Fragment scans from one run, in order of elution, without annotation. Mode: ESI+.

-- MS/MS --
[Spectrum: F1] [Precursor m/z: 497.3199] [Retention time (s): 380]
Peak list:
85.0989:4.0
87.0446:2.0
89.0617:2.3
98.1070:1.7
113.1348:1.6
133.0843:4.0
155.0130:9.2
173.0190:3.7
177.1138:4.2
189.1449:1.7
221.1387:2.7
229.0492:8.0
232.1262:1.9
254.1404:1.7
365.7899:2.2
395.2477:2.8
460.2624:1.9
479.3298:2.1
479.3589:3.0
481.3729:2.1
486.8139:2.3
491.1938:1.7
493.6649:1.8
494.4155:1.9
495.3319:3.4
495.4112:3.1
495.4435:1.9
497.3211:100.0

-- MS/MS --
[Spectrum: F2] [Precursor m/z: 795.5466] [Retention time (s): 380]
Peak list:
89.0580:0.8
117.0936:1.6
133.0889:1.6
171.1000:1.1
266.2029:0.9
292.2169:0.9
325.2451:1.1
337.1057:2.5
338.1115:1.4
357.1742:1.1
370.2331:1.0
387.1754:0.8
419.2040:0.8
449.2779:1.0
465.3281:1.1
481.3115:1.9
490.1327:1.1
496.3097:1.0
657.7137:0.9
761.6126:1.0
791.5132:0.9
791.5933:1.9
792.5287:1.1
792.5967:1.7
793.0408:0.8
793.5266:11.2
793.6360:1.1
795.5468:100.0

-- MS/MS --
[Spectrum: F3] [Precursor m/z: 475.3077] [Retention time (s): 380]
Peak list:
89.0596:6.8
133.0866:4.7
188.1001:8.4
232.1244:4.5
373.2184:7.1
464.3193:6.3
464.8206:4.3
473.2416:4.9
473.3471:97.3
475.3047:100.0

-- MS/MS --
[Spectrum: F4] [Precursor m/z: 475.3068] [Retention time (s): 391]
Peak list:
89.0595:5.1
133.0855:3.8
177.1133:3.1
464.3182:5.4
473.3453:76.0
475.3080:100.0

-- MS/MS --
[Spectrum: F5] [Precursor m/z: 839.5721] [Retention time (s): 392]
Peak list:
89.0581:0.8
133.0882:1.0
177.1110:0.7
835.6240:2.2
836.6202:1.0
837.6152:0.7
839.5707:100.0

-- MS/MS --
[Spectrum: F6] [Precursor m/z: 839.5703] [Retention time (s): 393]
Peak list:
89.0610:0.7
133.0847:0.6
363.2885:0.8
501.2625:2.3
502.2599:1.0
835.6244:2.5
836.6194:2.0
837.6227:1.0
839.5716:100.0

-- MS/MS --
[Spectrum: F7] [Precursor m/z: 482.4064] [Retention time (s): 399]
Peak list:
85.1010:4.9
89.0601:23.2
133.0850:20.2
177.1100:12.3
183.2118:6.7
221.1401:5.4
283.1759:23.5
465.3781:100.0
466.3859:27.6
467.3894:6.7
480.3771:5.4
482.4060:39.3

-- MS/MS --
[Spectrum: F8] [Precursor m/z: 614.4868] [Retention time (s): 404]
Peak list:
79.9649:1.5
85.1000:3.8
89.0600:22.3
90.0637:2.0
99.1205:1.8
113.1307:3.2
133.0852:26.2
134.0884:2.7
177.1103:11.5
221.1388:2.1
245.1197:2.0
265.1642:3.3
271.2589:2.5
283.1762:1.6
309.1944:1.6
315.2869:2.8
357.2783:1.6
415.2537:4.9
597.3667:2.1
597.4585:29.0
598.4586:9.4
599.4725:2.2
610.3096:1.7
611.3740:8.7
611.4655:2.2
612.3872:2.6
612.4516:2.1
614.4851:100.0

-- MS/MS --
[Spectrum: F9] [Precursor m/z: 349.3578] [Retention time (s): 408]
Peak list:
83.0880:1.1
89.0612:7.1
99.1176:2.1
111.1145:1.4
113.1309:2.9
123.0943:1.4
126.1263:1.2
127.1496:2.4
137.0676:1.3
151.0956:13.4
152.1368:1.5
153.1233:1.5
165.1396:2.3
183.2140:1.2
193.0847:1.5
207.1850:2.2
216.1434:1.2
221.1984:1.2
245.1713:1.3
260.9066:1.6
279.2871:2.1
305.1273:1.3
306.1195:2.1
333.2963:11.0
334.3188:1.3
335.2726:1.4
347.2578:6.6
349.3567:100.0

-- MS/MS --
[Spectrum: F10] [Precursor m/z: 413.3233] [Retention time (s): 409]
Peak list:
81.0691:1.3
106.0472:1.1
119.0895:1.2
121.0977:1.0
143.0780:1.2
147.1195:1.2
159.1157:1.7
161.1040:1.2
172.9200:1.2
199.1385:1.9
205.1990:1.2
217.1549:1.0
225.1443:1.0
231.1739:1.2
235.1205:1.1
247.2216:1.4
258.1862:1.3
300.2991:1.3
315.2683:1.1
321.2764:1.1
329.3257:1.1
353.2548:1.1
353.2996:1.8
395.3642:2.3
411.3017:1.4
411.3342:1.4
411.3714:2.4
413.3253:100.0

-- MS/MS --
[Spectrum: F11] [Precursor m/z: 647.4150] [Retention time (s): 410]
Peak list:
116.8590:3.8
152.0778:3.0
227.1300:2.7
242.1927:2.9
247.2065:2.5
270.3132:6.5
279.2348:3.1
311.2120:2.9
311.2562:4.0
316.1608:2.8
321.3196:2.8
337.1026:51.2
338.1161:4.3
358.2590:2.5
361.2265:2.7
389.2583:2.9
467.1288:3.2
472.2801:3.5
576.4152:2.6
585.4200:4.3
588.4628:2.6
605.9249:2.8
627.4155:3.1
644.4465:5.1
645.3643:4.9
645.3854:4.7
645.9114:2.6
647.4149:100.0

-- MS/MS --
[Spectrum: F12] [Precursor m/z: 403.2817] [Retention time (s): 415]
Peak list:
134.1040:2.9
163.0716:2.9
194.1538:3.4
231.2166:2.8
245.1463:2.9
260.1330:4.0
296.3342:2.8
310.3050:2.7
315.2198:3.4
364.2931:2.7
383.3399:5.1
400.3019:8.5
401.2681:64.7
401.3179:43.4
401.3819:3.4
403.2821:100.0

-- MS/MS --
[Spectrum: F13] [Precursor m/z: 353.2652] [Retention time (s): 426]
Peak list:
123.1204:51.0
125.0670:51.0
153.0921:39.2
205.1502:45.1
231.0983:70.6
277.0893:54.9
277.2322:33.3
291.2602:39.2
296.3294:43.1
317.2637:52.9
323.1962:68.6
336.3084:100.0
337.3139:70.6
348.8246:31.4
351.1760:35.3
351.2403:31.4

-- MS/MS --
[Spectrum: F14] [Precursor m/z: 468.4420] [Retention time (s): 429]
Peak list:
85.0639:2.7
102.0904:2.9
123.1162:4.2
311.2938:18.6
312.2973:6.6
328.3204:6.8
368.3511:42.6
369.3551:9.4
465.3265:2.0
468.4412:100.0

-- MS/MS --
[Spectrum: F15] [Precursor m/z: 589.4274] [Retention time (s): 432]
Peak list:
411.3622:100.0
412.3674:26.7
429.3745:5.5
589.4291:54.5

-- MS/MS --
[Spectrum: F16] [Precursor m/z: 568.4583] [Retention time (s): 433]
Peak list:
102.0918:3.4
123.1167:27.3
167.0688:8.4
311.2949:26.1
312.3029:3.8
368.3541:70.2
369.3552:21.1
394.3706:3.1
551.4049:3.4
565.3952:4.0
565.4532:3.9
566.4012:3.5
566.4539:2.9
568.4584:100.0

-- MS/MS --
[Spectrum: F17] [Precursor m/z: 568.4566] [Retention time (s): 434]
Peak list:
81.0700:2.6
102.0912:3.4
117.0881:2.4
123.1163:8.8
124.1220:4.6
167.0683:4.5
311.2962:23.4
312.3016:4.3
368.3527:53.8
369.3540:16.1
394.3644:5.7
551.4140:3.3
552.4104:2.9
565.4572:2.8
566.4534:3.2
568.4590:100.0

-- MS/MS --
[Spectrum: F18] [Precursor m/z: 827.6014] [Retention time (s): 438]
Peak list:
403.2828:38.0
404.2860:5.9
447.3083:100.0
448.3130:26.4
449.3111:6.7

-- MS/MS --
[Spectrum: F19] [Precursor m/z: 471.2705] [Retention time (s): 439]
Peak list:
311.2964:5.0
368.3525:13.3
403.2818:100.0
404.2869:17.3
468.4415:27.0
469.3434:4.9
469.4412:12.5

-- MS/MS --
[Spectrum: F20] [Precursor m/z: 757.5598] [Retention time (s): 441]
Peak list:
377.2666:80.4
378.2703:19.2
403.2825:100.0
404.2857:30.8

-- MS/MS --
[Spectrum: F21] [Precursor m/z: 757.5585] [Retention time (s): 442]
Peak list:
377.2664:81.9
378.2695:24.2
399.2517:4.6
403.2813:100.0
404.2854:26.0

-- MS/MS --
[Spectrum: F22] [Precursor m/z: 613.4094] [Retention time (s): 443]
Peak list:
83.0836:0.7
96.0045:1.2
117.0907:1.4
157.0986:1.2
157.1212:0.9
163.1515:0.9
171.1054:0.7
195.1019:0.9
203.0574:1.6
215.1403:1.1
248.0384:0.8
281.2453:0.8
283.1653:0.7
309.3295:0.7
317.2563:0.9
319.2159:1.1
433.3513:0.9
539.2412:1.4
565.4785:0.9
595.4160:0.8
605.4523:0.7
610.0268:0.9
610.4046:3.4
610.4920:1.2
611.3367:1.3
611.4040:2.1
611.5118:2.0
613.4089:100.0

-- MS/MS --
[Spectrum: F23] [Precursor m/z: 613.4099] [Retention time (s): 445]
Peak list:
117.0919:1.6
121.0643:1.0
121.1046:1.0
147.1199:1.0
164.1139:0.9
186.1259:1.3
188.0779:1.1
195.8056:0.9
203.0493:1.3
224.1457:1.1
227.1347:1.3
241.2807:1.1
285.2773:1.3
301.1680:0.9
303.2305:0.9
331.0957:1.3
333.2231:1.3
428.6580:1.1
431.3807:1.5
492.3244:1.1
539.2335:1.9
597.4848:2.6
610.4143:2.3
610.4494:3.8
610.5061:1.4
611.4166:2.9
611.4954:1.6
613.4124:100.0

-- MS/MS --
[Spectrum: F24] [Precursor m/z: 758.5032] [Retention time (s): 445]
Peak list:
109.1049:1.3
155.1076:1.3
203.1878:1.2
229.1382:1.3
262.2531:1.4
283.2660:1.4
335.7996:1.3
377.2655:10.4
378.2729:1.9
402.1403:1.5
403.2794:9.3
404.2852:1.6
405.3000:1.9
443.2883:1.5
470.7665:1.3
520.1245:1.3
578.4135:1.6
596.4473:4.2
659.3890:1.2
731.9993:1.3
737.6141:1.7
738.0098:1.6
746.4852:1.4
755.5334:2.2
756.4371:1.7
756.4824:3.9
756.5679:1.9
758.5027:100.0

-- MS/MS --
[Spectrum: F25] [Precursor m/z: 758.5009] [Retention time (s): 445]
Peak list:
105.0426:2.0
173.1267:2.0
184.0723:3.1
193.1197:2.3
258.2249:2.3
262.2539:3.1
283.2657:3.3
337.1041:5.8
338.1123:2.9
377.2652:15.6
378.2531:2.1
392.1482:2.2
402.1376:2.6
403.2387:3.1
403.2831:12.3
433.2984:2.2
445.2693:2.2
578.4019:2.2
596.4622:2.9
723.5747:5.2
738.4831:2.7
755.5081:6.6
755.5792:2.7
756.4066:3.2
756.4993:2.9
756.5630:2.1
756.6050:2.4
758.5038:100.0

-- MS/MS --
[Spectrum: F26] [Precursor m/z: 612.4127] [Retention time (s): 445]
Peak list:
89.0265:1.7
98.0609:1.8
123.0925:2.1
159.0226:2.2
174.1325:1.8
186.1274:4.0
191.1310:1.7
203.0528:6.4
210.1015:1.7
213.1301:2.0
220.2119:2.2
269.1344:3.2
302.2057:2.1
336.9489:1.9
358.2938:1.8
360.2440:1.8
403.2797:2.5
413.3682:1.8
515.8666:1.8
540.2455:2.9
574.0242:2.0
601.9269:1.9
609.4143:5.3
609.4609:5.7
610.3853:5.2
610.4320:2.3
610.4555:2.1
612.4158:100.0

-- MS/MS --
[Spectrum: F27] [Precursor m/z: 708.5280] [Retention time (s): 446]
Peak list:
126.0924:34.8
127.0738:10.0
144.1002:6.4
162.1152:12.4
163.1140:5.7
164.9227:6.9
180.1176:6.4
203.1419:6.4
227.1295:5.7
365.1394:20.0
366.1478:15.4
367.1416:5.5
400.9764:6.0
510.3867:6.1
510.4449:23.9
510.4929:5.8
511.4495:10.4
528.4617:46.6
529.4681:28.2
546.3828:9.4
546.4760:100.0
547.4767:46.3
548.4812:6.0
690.5197:7.0
705.4905:14.8
706.4538:7.5
706.5109:13.4
708.5180:21.8

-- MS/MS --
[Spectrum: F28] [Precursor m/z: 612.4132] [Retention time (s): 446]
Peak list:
95.0878:2.5
109.0991:2.5
117.0947:2.2
128.0763:2.3
167.0666:3.6
175.1313:5.1
186.1198:4.0
203.0526:5.6
226.9505:2.5
244.1669:2.9
277.2167:3.9
283.2860:2.4
317.1714:2.8
371.2966:2.3
415.3371:2.4
427.3610:2.8
437.7954:4.5
451.3837:2.6
508.3701:2.9
513.3706:2.3
597.5259:2.6
609.3450:4.3
609.4189:12.8
609.4838:5.2
610.3487:3.1
610.4451:3.8
610.5008:2.8
612.4149:100.0

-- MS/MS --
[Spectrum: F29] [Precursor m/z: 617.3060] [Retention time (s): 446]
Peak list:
82.0480:7.7
149.1307:7.2
168.0566:10.2
177.1169:7.2
203.0499:10.0
235.0986:7.5
245.0676:11.8
259.0174:7.7
259.0401:10.6
290.2128:8.6
293.0410:8.1
305.1804:7.2
308.2173:9.1
315.0975:8.4
317.1750:11.5
331.0759:8.1
337.1007:9.1
382.2544:11.5
543.2248:8.4
561.2491:8.6
565.4230:7.5
612.6762:7.9
613.4099:20.8
613.9264:7.9
614.4180:98.4
615.3881:37.5
615.4404:56.3
617.3078:100.0

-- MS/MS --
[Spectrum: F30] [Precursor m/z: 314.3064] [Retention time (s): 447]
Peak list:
95.0460:5.8
100.0733:5.2
105.0330:16.6
107.0490:5.0
107.0854:4.6
109.0985:5.2
135.1155:4.4
136.1182:4.6
139.1171:6.4
149.0594:100.0
150.0600:14.0
151.1091:4.0
172.0630:5.0
184.0865:5.4
193.1964:6.2
240.2636:5.2
242.1556:5.0
261.2545:4.2
296.2914:11.8
297.2936:5.6
312.3625:10.6
314.3062:46.4

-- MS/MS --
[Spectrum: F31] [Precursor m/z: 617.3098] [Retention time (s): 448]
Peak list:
129.8696:6.3
132.0766:6.2
149.1317:7.2
165.1705:6.5
175.1404:6.8
179.0681:6.8
187.1367:7.2
195.0380:8.6
259.0366:6.5
269.1285:15.9
290.2165:18.5
315.0936:10.3
317.1646:6.3
333.1128:6.3
338.1224:6.2
389.1599:9.8
402.4127:6.8
404.2803:8.6
425.4006:7.7
539.2348:7.5
573.3892:6.3
599.4195:9.1
613.9197:9.2
614.3306:9.1
614.4257:20.9
615.3755:14.4
615.4569:34.4
617.3071:100.0

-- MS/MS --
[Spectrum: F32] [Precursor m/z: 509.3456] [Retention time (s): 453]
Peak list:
85.1035:1.3
117.0940:0.9
189.1146:0.8
189.1625:1.0
219.1929:1.0
221.2296:0.8
239.2373:4.2
257.2473:3.4
285.2467:1.1
291.1879:1.2
293.2524:0.8
392.3393:1.1
449.3285:1.7
450.3628:0.8
465.3349:1.8
471.3533:1.5
479.7882:1.1
484.3637:0.9
493.4029:0.8
495.3476:1.0
506.2604:2.3
506.3573:2.7
507.1037:1.0
507.3287:11.3
507.3651:7.0
507.3978:5.0
507.4489:3.2
509.3475:100.0

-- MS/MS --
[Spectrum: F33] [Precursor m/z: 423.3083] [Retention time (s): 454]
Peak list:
111.1171:1.4
134.1013:1.3
137.1173:1.5
160.2010:2.1
161.1326:1.6
185.1330:1.3
187.1502:1.2
191.1842:1.2
203.1938:1.7
205.1857:1.3
221.1626:1.7
231.1806:1.4
275.2792:1.7
292.3313:1.6
349.1558:1.4
357.6617:1.5
375.3776:1.5
403.3423:1.4
407.3623:1.4
421.1701:1.6
421.2379:5.9
421.2889:30.5
421.3470:2.3
421.3856:1.3
423.3082:100.0

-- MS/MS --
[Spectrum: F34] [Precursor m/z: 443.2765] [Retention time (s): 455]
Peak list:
81.0707:2.2
83.0849:1.6
90.9770:2.0
109.1021:2.4
119.0808:1.8
121.0622:2.0
143.0833:1.6
161.1298:1.3
175.1107:1.3
189.1359:1.3
191.1792:1.5
193.1591:1.9
206.0753:1.2
245.1514:1.2
259.2134:1.5
301.2613:1.2
313.2553:1.3
353.3201:1.2
367.2833:1.3
377.3490:1.3
379.2819:2.6
380.2908:1.4
383.2469:2.4
425.3384:1.4
427.3708:2.8
441.2524:2.0
441.3191:8.2
443.2769:100.0

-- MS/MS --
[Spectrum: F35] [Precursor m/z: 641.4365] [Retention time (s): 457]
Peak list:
99.0813:4.7
117.0905:8.9
125.0593:1.8
135.1118:2.3
136.0863:2.9
142.9542:2.0
175.1322:2.6
197.1187:2.6
215.1432:4.9
244.1682:1.9
249.1958:2.1
262.2215:2.2
275.2077:2.3
284.2972:2.2
303.1635:2.6
337.0886:2.5
369.3023:1.8
388.2104:3.3
447.3008:3.7
503.3144:2.6
513.3058:1.8
622.4241:2.1
638.4128:4.2
638.5040:5.9
638.9413:3.6
639.3273:2.5
639.4249:10.7
641.4335:100.0

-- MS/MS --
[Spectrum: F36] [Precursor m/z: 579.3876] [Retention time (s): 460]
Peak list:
117.0713:1.5
121.0990:1.3
123.0809:2.3
139.0356:1.5
140.0684:1.5
175.1460:1.5
189.1107:1.7
211.1294:1.5
222.1730:1.5
226.1180:1.5
267.1203:3.0
287.2041:1.5
291.2094:1.5
293.1407:1.5
307.1852:1.6
522.3915:1.4
541.4833:1.7
542.4267:2.0
545.3484:2.5
562.4501:1.4
565.4710:2.2
567.0970:1.5
576.3929:3.8
576.4738:3.3
577.2791:3.0
577.3748:7.5
577.4114:18.3
579.3876:100.0

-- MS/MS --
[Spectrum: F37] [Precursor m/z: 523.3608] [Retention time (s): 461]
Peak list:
521.3461:56.9
523.3599:100.0

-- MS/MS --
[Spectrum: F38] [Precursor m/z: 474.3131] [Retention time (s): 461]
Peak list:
90.9777:8.7
105.0691:4.8
195.0990:9.1
217.1493:4.2
250.0637:20.6
263.2470:4.8
306.1254:33.9
313.2728:13.2
362.1891:60.5
363.1898:12.5
364.1882:4.5
405.1995:6.5
405.2970:100.0
406.3047:17.6
407.2980:5.0
412.3696:4.2
418.2518:25.2
419.2578:8.1
455.3531:4.4
456.3774:5.7
471.3349:17.8
472.3326:8.0
472.3902:5.2
474.3124:56.7

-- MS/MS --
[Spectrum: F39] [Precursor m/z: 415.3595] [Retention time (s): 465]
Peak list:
135.0788:4.4
151.0746:100.0
152.0765:7.0
177.0896:7.9
191.1073:33.0
192.1096:6.7
413.2971:5.4
413.3471:5.7
413.3783:4.9
415.3546:10.4

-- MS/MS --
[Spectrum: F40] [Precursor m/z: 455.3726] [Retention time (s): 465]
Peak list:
81.0691:8.3
95.0860:8.3
96.0884:6.7
97.0666:11.7
97.1006:10.1
143.1081:11.4
149.1026:7.8
161.1107:7.6
201.1346:6.1
207.1380:11.4
219.2422:7.2
231.1326:6.3
249.2248:7.2
251.0621:7.6
255.1366:8.3
326.2916:6.5
412.9007:10.1
414.3809:7.4
436.3887:6.7
437.3351:7.0
452.3929:8.3
452.4353:9.0
453.3296:22.4
453.3671:13.5
453.4012:14.8
453.4706:9.4
453.8401:6.3
455.3730:100.0

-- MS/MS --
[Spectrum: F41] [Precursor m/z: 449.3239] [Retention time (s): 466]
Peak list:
123.0685:1.7
124.1168:1.5
125.0984:3.0
130.0763:1.7
135.1144:2.9
163.1272:1.6
177.1320:1.5
198.0781:2.1
199.1488:1.6
235.1913:2.0
303.2226:2.0
337.1003:1.8
337.2812:1.9
367.3028:2.0
372.1675:1.6
381.3012:1.6
403.3535:2.7
411.2785:1.8
414.3348:1.6
429.2082:1.7
430.3654:2.2
431.3600:2.0
441.8133:3.0
446.2778:1.6
447.3374:9.1
447.4185:2.4
447.4458:1.8
449.3243:100.0

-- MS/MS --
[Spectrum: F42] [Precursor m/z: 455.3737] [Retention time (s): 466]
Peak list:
83.0486:8.5
83.0908:15.0
85.0995:13.9
91.0567:11.9
109.1013:9.2
113.0605:10.2
125.0950:17.7
137.0925:11.9
140.0750:11.2
143.1041:11.6
163.1466:13.3
165.1242:9.2
169.1028:10.2
175.1456:9.9
205.1942:12.2
231.2148:10.2
289.2175:11.2
315.1849:9.5
350.2801:11.9
413.3783:12.6
418.3415:8.8
423.4114:10.9
448.4082:8.8
452.4042:39.1
453.2761:9.2
453.3479:34.0
453.3851:29.6
455.3691:100.0

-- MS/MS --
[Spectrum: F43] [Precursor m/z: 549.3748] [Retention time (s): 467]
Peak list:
87.0437:1.6
124.0840:1.4
130.1080:1.2
157.1031:1.2
171.0809:1.2
225.1002:1.3
227.1239:1.7
239.2029:1.2
244.1688:1.3
261.1502:1.3
265.1250:1.6
295.1850:1.4
336.2584:1.3
349.3637:1.5
361.2352:1.2
389.3333:1.6
464.3103:1.6
529.3572:1.2
530.4583:1.4
545.8607:2.9
546.3724:4.9
546.4319:2.0
547.2651:1.7
547.3595:15.2
547.4278:2.8
547.4799:2.3
547.6973:1.6
549.3773:100.0

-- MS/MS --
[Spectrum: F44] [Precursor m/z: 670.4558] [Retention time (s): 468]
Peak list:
81.0332:2.6
117.0918:4.3
126.1038:1.7
163.1500:1.5
175.1327:1.9
186.1231:2.3
215.1419:2.1
233.1786:1.7
245.1025:1.5
273.1922:2.1
302.7064:1.3
308.1032:1.3
357.2825:1.5
365.1395:1.5
429.2949:1.5
513.2653:1.3
605.3452:1.4
659.9799:2.0
667.3809:1.8
667.4554:9.5
667.5134:7.3
667.7198:1.7
667.9786:3.6
668.3925:2.0
668.4615:7.1
668.5147:3.0
668.5424:3.0
670.4568:100.0

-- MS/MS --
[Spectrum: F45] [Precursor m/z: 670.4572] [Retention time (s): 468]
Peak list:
117.0879:4.4
125.0217:1.2
147.0783:1.2
175.1328:2.0
215.1211:1.4
215.1435:1.5
236.2113:1.8
265.1643:1.3
307.1419:1.2
311.1476:1.3
325.3225:2.0
353.1577:1.3
362.6675:1.2
433.3497:1.2
510.3727:1.4
521.3712:1.2
568.4630:1.8
597.7847:1.3
599.4250:1.2
654.4711:1.4
667.3793:2.2
667.4379:3.8
667.5156:8.6
667.9952:2.7
668.4487:6.0
668.5042:4.5
668.9246:1.3
670.4581:100.0

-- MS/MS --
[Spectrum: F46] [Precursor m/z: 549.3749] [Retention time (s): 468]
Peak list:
95.0873:3.3
137.0661:3.9
152.0606:3.0
164.0741:2.8
205.1745:3.3
213.1139:3.5
235.0891:4.5
290.2129:2.7
337.0961:2.9
338.0989:3.4
349.2008:3.2
376.3930:2.7
389.2971:3.2
404.3038:3.0
477.3940:3.3
489.3739:3.2
511.2971:2.9
517.3581:3.2
525.8587:3.2
532.4283:4.5
534.4424:3.1
545.8716:9.1
546.3815:5.5
546.4504:5.4
546.8645:7.1
547.3705:18.2
547.4559:4.4
549.3752:100.0

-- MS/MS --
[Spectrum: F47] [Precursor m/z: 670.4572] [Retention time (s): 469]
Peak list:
85.1036:1.8
102.0763:1.6
117.0926:3.3
119.0890:2.4
121.0688:1.8
165.0983:1.9
177.1028:1.9
215.1436:1.9
217.0976:2.2
227.1386:2.9
273.1914:3.9
325.1692:1.7
338.1102:2.8
439.3592:1.6
460.3357:1.5
488.3006:1.5
501.3199:1.5
545.3619:1.6
650.4600:1.6
659.9619:1.8
664.9464:1.5
667.3750:1.7
667.4424:6.2
667.5102:12.5
667.9728:3.2
668.4760:6.4
668.5106:6.9
670.4564:100.0

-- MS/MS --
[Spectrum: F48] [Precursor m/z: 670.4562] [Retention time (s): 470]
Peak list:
87.0454:1.8
111.0850:2.0
117.0894:4.4
175.1321:3.5
215.1511:2.4
244.1656:2.3
273.1828:4.2
285.0531:1.9
302.2066:2.4
303.2701:2.3
325.1590:1.9
347.1987:1.7
393.2296:2.2
419.2454:1.9
481.3428:1.9
483.3661:1.9
615.4297:1.9
651.4433:1.7
652.4620:1.8
659.9642:2.4
667.3862:5.6
667.4630:5.7
667.5143:10.2
667.9818:2.4
668.3638:1.7
668.4422:5.6
668.5134:4.2
670.4578:100.0

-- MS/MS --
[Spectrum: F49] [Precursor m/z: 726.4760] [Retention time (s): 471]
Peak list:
127.0900:3.9
161.1349:6.7
189.0758:3.1
190.1148:4.9
229.1562:3.1
299.9012:3.1
313.2809:3.4
333.2055:3.5
337.1024:9.8
338.1021:7.0
338.1752:3.9
339.1085:4.9
361.8305:4.2
365.1387:6.7
412.2842:3.6
435.3262:3.7
566.3872:3.3
619.5631:4.4
678.5377:4.4
687.4125:4.3
688.4089:4.7
723.3748:3.5
723.4936:10.3
723.5680:3.6
723.6019:5.5
724.4525:6.9
724.5241:12.5
726.4745:100.0

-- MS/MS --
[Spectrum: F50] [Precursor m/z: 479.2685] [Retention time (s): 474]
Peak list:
89.0604:7.6
100.0492:9.7
109.0989:8.8
112.0767:6.7
135.1150:7.4
193.0836:7.8
195.1567:10.5
212.1515:6.3
219.1785:8.2
222.2059:6.7
223.1319:7.6
225.1431:6.3
229.1613:6.7
242.1071:6.1
271.1115:6.3
305.2154:6.7
305.9507:6.7
419.3441:9.2
423.3183:7.8
449.4046:6.5
461.4407:11.8
464.3774:7.4
464.4208:8.8
476.3323:25.2
477.3455:41.0
477.3968:46.2
477.4454:14.5
479.2704:100.0

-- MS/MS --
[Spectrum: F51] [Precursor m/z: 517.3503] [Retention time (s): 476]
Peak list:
90.9827:3.3
119.0890:3.1
169.0709:5.2
190.1687:3.3
201.1629:5.4
203.1790:16.8
204.0780:3.1
204.1832:4.1
206.0871:4.2
227.1271:10.8
245.1397:5.9
327.2905:5.9
351.3436:2.7
401.2636:20.1
402.2830:5.0
403.2798:4.9
470.3835:4.9
479.2500:2.7
497.2556:3.0
497.3589:5.2
497.3880:7.6
497.4305:3.5
498.3888:3.3
514.3900:19.7
515.2683:3.4
515.3600:21.9
515.4559:6.8
517.3534:100.0

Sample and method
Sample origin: Homo sapiens
Mass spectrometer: maXis
Preparation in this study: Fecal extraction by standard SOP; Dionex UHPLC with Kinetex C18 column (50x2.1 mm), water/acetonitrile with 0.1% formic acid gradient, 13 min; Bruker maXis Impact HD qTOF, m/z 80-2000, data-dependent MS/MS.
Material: feces
Dataset: Danone fermentation study
Tags: fecal, fermentation, fermented foods
